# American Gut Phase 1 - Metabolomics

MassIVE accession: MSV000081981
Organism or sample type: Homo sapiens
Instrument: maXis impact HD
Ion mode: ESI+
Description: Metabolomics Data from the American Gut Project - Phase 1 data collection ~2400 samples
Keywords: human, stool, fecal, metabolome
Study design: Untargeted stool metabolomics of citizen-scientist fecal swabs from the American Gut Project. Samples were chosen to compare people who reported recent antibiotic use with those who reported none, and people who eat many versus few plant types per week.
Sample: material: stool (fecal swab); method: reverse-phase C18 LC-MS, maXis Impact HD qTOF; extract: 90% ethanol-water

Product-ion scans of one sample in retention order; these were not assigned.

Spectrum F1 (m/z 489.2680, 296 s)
STRONG:
489.265
WEAK:
82.074	86.095	89.058	113.053	147.113	149.022	158.086	171.133	290.169	363.154	368.275	387.247	395.236	455.232	457.177	465.703	487.268

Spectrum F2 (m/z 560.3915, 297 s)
STRONG:
171.137	541.358	558.385
WEAK:
89.059	133.085	172.140	542.363	560.389

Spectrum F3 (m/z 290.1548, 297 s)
STRONG:
290.155
WEAK:
161.062	163.026	166.094	171.134	174.075	189.126	191.025	194.091	196.082	205.035	207.035	207.053	220.078	251.088	288.157	288.255	288.304

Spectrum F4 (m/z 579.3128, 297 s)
STRONG:
577.318	579.314
WEAK:
113.095	187.041	245.141	257.171	314.044	329.159	394.178	401.292	466.031	537.062	559.149	560.274	562.358	576.361	576.740	577.209

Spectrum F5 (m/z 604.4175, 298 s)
STRONG:
171.137	602.410
WEAK:
89.060	133.085	172.141	585.384	586.388	604.419

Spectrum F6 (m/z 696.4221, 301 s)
STRONG:
696.423
WEAK:
171.139	226.151	328.956	551.311	552.310	574.132	692.476	692.998

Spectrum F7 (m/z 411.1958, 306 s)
STRONG:
351.188	411.193
WEAK:
85.100	141.095	145.099	149.136	157.103	181.096	194.105	233.224	275.079	311.115	338.009	341.166	388.686	391.138	409.213	409.273

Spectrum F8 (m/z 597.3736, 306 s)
STRONG:
172.142	225.196	231.163	258.165	268.132	281.205	287.161	291.214	300.147	385.218	403.311	466.208	488.185	489.181	525.314	589.348	595.333	597.375

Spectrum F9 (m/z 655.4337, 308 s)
STRONG:
325.252	357.146	371.259	372.262	389.266	653.271
WEAK:
98.983	197.136	199.150	307.237	326.254	335.231	343.131	353.242	373.267	390.275	653.351	655.436

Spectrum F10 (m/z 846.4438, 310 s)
STRONG:
119.085	135.080	415.211	416.214	432.235	437.192
WEAK:
120.089	129.056	147.061	281.137	417.222	433.239	438.200

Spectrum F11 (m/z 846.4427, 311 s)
STRONG:
119.084	415.213	416.219	432.240	437.192
WEAK:
83.050	86.099	135.082	147.064	214.028	281.141	282.143	417.235	437.713	518.171	619.408	714.687	780.709

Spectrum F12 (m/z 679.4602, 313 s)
STRONG:
679.459
WEAK:
102.065	161.128	175.004	183.111	231.135	235.094	253.186	268.088	308.115	321.187	381.209	398.159	427.060	459.309	519.324	555.291	677.282

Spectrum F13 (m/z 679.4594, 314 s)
STRONG:
679.460
WEAK:
142.937	273.163	289.166	343.132	356.135	357.143	369.174	535.238	548.312	577.155	582.259	583.285	599.298	632.766	647.865	664.019	677.299

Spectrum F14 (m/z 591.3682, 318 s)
STRONG:
591.372
WEAK:
99.990	117.066	183.093	213.072	215.188	220.904	232.132	269.148	423.164	444.968	545.370	546.113	552.985	553.315	573.238	574.608	589.356

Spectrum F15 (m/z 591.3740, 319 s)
STRONG:
591.373
WEAK:
129.090	131.071	143.145	176.075	199.097	265.174	283.170	343.184	364.155	467.114	534.233	545.367	545.397	546.311	559.188	567.267	574.341

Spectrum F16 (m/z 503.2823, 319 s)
STRONG:
503.281
WEAK:
85.103	112.049	202.182	213.115	247.170	335.173	357.125	367.220	425.135	427.227	430.277	452.006	457.122	457.278	465.155	479.120	501.300

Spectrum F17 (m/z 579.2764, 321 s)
STRONG:
579.271
WEAK:
115.076	189.090	227.051	243.195	259.202	280.235	339.195	341.215	399.208	407.171	439.301	445.018	459.231	519.252	521.272	577.355	577.391

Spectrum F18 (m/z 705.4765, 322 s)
STRONG:
357.279
WEAK:
133.100	189.161	199.148	215.191	243.214	249.065	266.196	276.215	341.220	357.147	357.170	358.278	373.121	373.275	375.181	697.658	703.440

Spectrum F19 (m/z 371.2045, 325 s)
STRONG:
371.202
WEAK:
125.101	149.096	157.105	185.110	193.030	229.157	243.183	247.173	279.341	297.992	306.274	329.203	337.253	346.212	355.269	369.221	369.339

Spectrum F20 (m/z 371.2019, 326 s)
STRONG:
371.200
WEAK:
128.065	133.058	176.071	177.168	185.133	243.940	268.934	311.686	327.199	349.009	355.192	355.267	369.227

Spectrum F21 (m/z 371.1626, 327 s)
STRONG:
371.162
WEAK:
83.084	123.121	131.088	133.088	139.073	226.026	256.149	263.161	270.964	328.204	329.174	348.686	349.130	354.327	355.068	367.185	368.987

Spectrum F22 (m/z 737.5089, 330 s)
STRONG:
737.505
WEAK:
145.106	155.086	183.114	215.144	285.063	297.186	300.119	351.284	357.156	371.184	387.145	455.204	505.331	511.186	620.680	695.373	712.306

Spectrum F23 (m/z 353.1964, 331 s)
STRONG:
353.193
WEAK:
95.084	128.073	145.096	151.150	163.129	172.124	200.983	233.154	277.095	279.009	293.172	293.211	313.188	331.196	331.299	332.187	351.191

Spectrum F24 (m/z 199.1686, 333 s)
STRONG:
199.169
WEAK:
81.067	126.124	129.100	130.965	133.117	138.092	143.084	146.934

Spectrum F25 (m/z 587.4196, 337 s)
STRONG:
199.168
WEAK:
89.061	133.086	200.172	569.388	570.396	587.421

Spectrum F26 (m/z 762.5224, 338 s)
STRONG:
199.170	762.526
WEAK:
121.061	131.071	133.082	177.090	177.119	200.173	391.232	416.126	452.304	715.455	745.485	746.505	759.403	759.472	760.479	760.884

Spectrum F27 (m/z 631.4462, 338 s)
STRONG:
199.169
WEAK:
89.059	133.083	177.110	200.174	613.416	614.417	615.423	631.448

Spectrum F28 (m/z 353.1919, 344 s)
STRONG:
353.197
WEAK:
81.071	83.088	91.052	119.086	121.103	129.072	147.085	151.153	233.965	239.189	263.163	293.172	295.182	339.229	349.305	350.995	351.212

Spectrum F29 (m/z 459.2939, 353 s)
STRONG:
459.292
WEAK:
124.121	128.059	165.078	165.094	190.071	205.121	272.188	273.215	382.166	397.260	401.283	402.303	403.299	423.343	451.199	457.268	457.329

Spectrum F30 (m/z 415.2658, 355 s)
STRONG:
415.265
WEAK:
105.046	107.086	119.084	133.084	154.119	177.164	184.991	212.108	357.291	396.345	397.257	398.310	413.244

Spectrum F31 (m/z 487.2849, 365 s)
STRONG:
487.283
WEAK:
95.083	102.067	109.105	121.070	145.105	148.048	177.116	225.117	243.157	247.174	306.105	349.199	356.213	386.177	448.378	485.302	485.784

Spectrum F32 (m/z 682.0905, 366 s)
STRONG:
89.059	133.085	159.111	177.111	210.116	221.144	291.233	407.208	678.456	679.434	680.105	680.436	682.084
WEAK:
124.079	146.092	247.199	451.224	679.525

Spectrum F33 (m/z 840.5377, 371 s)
STRONG:
840.539
WEAK:
227.201	228.202	639.361	836.586	837.504	837.588	838.009	838.510	839.011

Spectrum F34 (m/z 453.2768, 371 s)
STRONG:
227.199	453.276
WEAK:
87.043	89.059	133.084	177.110	188.102	199.127	221.143	228.201	450.266	450.755	451.266

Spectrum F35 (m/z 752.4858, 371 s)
STRONG:
752.485
WEAK:
89.059	133.085	227.199	228.203	551.305	749.450	749.951	750.452	750.954

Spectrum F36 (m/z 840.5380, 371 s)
STRONG:
840.539
WEAK:
89.060	133.085	227.200	228.205	639.361	836.585	837.501	837.584	838.000	838.505

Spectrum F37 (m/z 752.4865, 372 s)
STRONG:
752.486
WEAK:
133.086	227.200	228.204	551.305	749.452	749.954	750.453

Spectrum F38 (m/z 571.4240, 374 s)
STRONG:
227.200
WEAK:
89.059	133.085	228.203	553.395	554.398	571.424

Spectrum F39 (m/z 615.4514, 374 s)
STRONG:
227.200
WEAK:
89.060	133.085	228.203	597.421	598.426	615.451

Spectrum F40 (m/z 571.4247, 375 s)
STRONG:
227.200
WEAK:
89.060	133.085	228.203	553.395	554.398	571.424

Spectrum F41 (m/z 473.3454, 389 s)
STRONG:
473.348
WEAK:
91.064	102.067	117.087	123.112	175.133	210.077	251.047	251.187	260.139	275.189	307.105	326.195	363.164	384.146	419.234	420.242	470.790

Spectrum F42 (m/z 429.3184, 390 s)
STRONG:
429.315
WEAK:
111.116	120.087	133.063	133.103	158.070	172.952	185.130	193.118	195.031	205.158	302.292	324.327	325.885	358.399	365.285	427.251	427.298

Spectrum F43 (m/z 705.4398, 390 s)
STRONG:
705.440
WEAK:
143.107	177.160	187.150	242.137	242.286	261.135	291.133	340.325	343.259	429.272	619.663	650.453	693.931	702.408	702.520	703.430	703.545

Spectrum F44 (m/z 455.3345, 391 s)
STRONG:
455.336
WEAK:
115.041	117.091	118.073	136.082	166.094	243.174	254.819	259.052	299.710	319.267	321.199	363.280	364.284	386.738	421.352	453.173	453.317

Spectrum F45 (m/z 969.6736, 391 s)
STRONG:
969.672
WEAK:
134.089	188.103	292.943	297.291	332.039	369.177	407.769	553.252	555.275	651.368	731.501	853.474	923.465	948.479	965.721	966.864	967.456

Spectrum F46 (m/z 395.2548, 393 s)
STRONG:
85.029	129.074	163.976	218.088	257.160	259.125	293.829	301.147	305.192	343.235	347.294	349.293	371.181	377.314	377.337	393.208	393.260	393.294

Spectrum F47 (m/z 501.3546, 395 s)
STRONG:
501.348
WEAK:
81.069	147.115	154.166	159.118	164.104	179.136	184.928	259.236	262.876	305.260	309.161	319.267	365.148	372.237	498.247	499.278	499.318

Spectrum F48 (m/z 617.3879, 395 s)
STRONG:
245.936	246.922	247.930	267.942	269.938	289.942	311.947	331.954	349.960	351.961	393.970	413.973	455.984	475.995	477.990	540.006	558.016	617.389

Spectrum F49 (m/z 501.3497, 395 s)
STRONG:
499.312	501.350
WEAK:
95.086	109.102	164.152	171.012	199.123	205.190	228.143	230.054	236.157	242.943	333.207	339.256	429.300	441.394	498.301	499.376

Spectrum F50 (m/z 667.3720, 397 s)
STRONG:
607.341	665.385	667.365
WEAK:
227.203	253.209	307.263	325.270	326.275	487.312	488.306	547.324	548.327	605.367	649.140	663.453	663.483	664.416	664.465

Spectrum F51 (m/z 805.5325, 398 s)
STRONG:
805.529
WEAK:
130.077	137.130	169.103	177.093	210.123	241.153	309.274	313.968	415.263	607.387	739.478	749.409	750.401	752.594	802.466	802.573	803.723

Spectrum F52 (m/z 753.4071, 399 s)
STRONG:
749.467	750.466	751.437	753.402
WEAK:
89.059	133.084	185.138	245.232	307.258	325.268	453.299	513.323	514.316	631.359	633.367	693.380	694.393	721.521

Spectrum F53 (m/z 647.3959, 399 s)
STRONG:
647.397
WEAK:
121.099	124.078	138.057	147.116	177.112	201.162	229.192	307.265	309.010	438.282	585.358	591.339	599.427	644.021	644.367	645.363	645.421

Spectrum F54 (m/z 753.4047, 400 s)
STRONG:
749.459	753.403
WEAK:
89.058	453.296	513.319	530.815	573.329	574.349	631.379	633.358	693.389	694.417	716.504	750.399	750.468	751.428	751.471	751.523

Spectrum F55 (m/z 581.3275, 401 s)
STRONG:
227.200	581.333
WEAK:
89.064	133.084	177.111	199.128	200.143	209.116	228.193	263.116	380.722	401.269	459.307	461.288	521.312	522.310	578.340	579.346

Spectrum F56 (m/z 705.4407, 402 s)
STRONG:
705.441
WEAK:
80.054	87.044	89.059	124.081	133.083	184.070	197.225	221.135	228.196	229.201	275.229	298.160	375.195	409.712	463.753	674.308	702.438

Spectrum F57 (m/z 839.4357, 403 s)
STRONG:
779.422	837.453	839.445
WEAK:
133.089	191.086	201.161	227.202	420.297	426.236	479.314	539.331	599.358	659.381	719.397	720.404	780.415	836.455	837.511

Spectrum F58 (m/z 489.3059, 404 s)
STRONG:
255.230	487.359	489.303
WEAK:
95.085	95.858	123.112	133.085	149.139	166.091	227.203	256.235	298.675	351.320	413.300	431.672	486.281	486.811	487.116

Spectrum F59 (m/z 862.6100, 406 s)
STRONG:
255.231	862.612
WEAK:
89.058	133.084	256.234

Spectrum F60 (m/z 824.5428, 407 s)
STRONG:
824.544
WEAK:
256.232	595.330	820.587

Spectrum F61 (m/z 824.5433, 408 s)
STRONG:
824.543
WEAK:
255.229	256.234	595.328	820.593

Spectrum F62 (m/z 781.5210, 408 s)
STRONG:
779.514
WEAK:
781.520

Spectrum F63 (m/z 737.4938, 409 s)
STRONG:
735.488
WEAK:
737.495

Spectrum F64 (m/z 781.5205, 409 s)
STRONG:
779.514
WEAK:
781.520

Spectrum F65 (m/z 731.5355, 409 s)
STRONG:
255.231	731.537
WEAK:
89.059	133.085	256.235	713.506	714.512

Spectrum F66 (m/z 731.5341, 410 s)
STRONG:
255.231
WEAK:
89.059	133.085	177.112	256.234	713.503	714.508	731.533

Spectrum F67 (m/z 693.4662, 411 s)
STRONG:
691.461
WEAK:
693.467

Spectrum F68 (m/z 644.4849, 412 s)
STRONG:
255.231	642.479
WEAK:
89.060	133.085	256.235	625.450	626.455	644.488

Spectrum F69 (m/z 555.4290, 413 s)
STRONG:
255.231
WEAK:
256.234	537.399	538.405	555.431

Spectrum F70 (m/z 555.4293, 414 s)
STRONG:
255.231
WEAK:
256.234	537.399	538.404	555.430

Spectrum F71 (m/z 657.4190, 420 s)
STRONG:
657.416
WEAK:
133.086	186.083	199.131	201.072	213.080	215.129	227.201	241.115	247.202	285.251	303.006	305.872	468.720	503.293	519.278	539.961	654.392

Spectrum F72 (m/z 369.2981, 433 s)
STRONG:
369.296
WEAK:
77.005	88.109	95.087	97.098	168.960	173.006	301.164	351.298	367.205	367.349

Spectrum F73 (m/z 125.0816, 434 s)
STRONG:
124.087
WEAK:
124.038	124.112	125.041	125.071

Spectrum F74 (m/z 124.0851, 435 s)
STRONG:
124.085
WEAK:
83.061
